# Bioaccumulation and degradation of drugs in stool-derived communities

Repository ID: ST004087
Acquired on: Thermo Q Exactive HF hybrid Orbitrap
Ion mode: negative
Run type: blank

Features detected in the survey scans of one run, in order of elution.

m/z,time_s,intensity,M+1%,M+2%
112.936,184,1.0e5,-,-
163.897,184,4.9e4,-,-
273.942,184,3.5e4,-,-
195.859,184,3.1e4,-,-
137.897,184,2.3e4,-,-
68.985,184,2.2e4,-,-
216.919,184,1.1e5,-,-
181.937,184,8.0e4,-,-
199.851,184,6.4e4,-,-
254.917,184,3.3e4,-,-
226.918,184,3.1e4,-,-
188.941,184,2.8e4,-,-
185.006,184,2.6e4,-,-
186.856,184,2.4e4,-,-
216.909,185,2.3e5,-,-
194.928,185,1.5e5,-,-
98.955,185,1.4e5,-,-
164.947,185,1.4e5,-,-
186.929,185,9.8e4,-,-
111.008,185,7.5e4,-,-
332.860,185,7.3e4,-,-
179.882,185,7.3e4,-,-
194.937,185,5.8e4,-,-
198.885,185,5.4e4,-,-
237.888,185,5.3e4,-,-
236.878,185,5.3e4,-,-
316.844,185,5.0e4,-,-
248.922,185,4.7e4,-,-
310.969,185,4.5e4,-,-
152.894,185,3.7e4,-,-
210.940,185,3.4e4,-,-
255.822,185,3.3e4,-,-
294.862,185,3.3e4,-,-
266.873,185,3.2e4,-,-
130.114,185,3.2e4,-,-
238.901,185,3.1e4,-,-
154.895,185,3.1e4,-,-
233.936,185,2.9e4,-,-
338.816,185,2.8e4,-,-
200.880,185,2.7e4,-,-
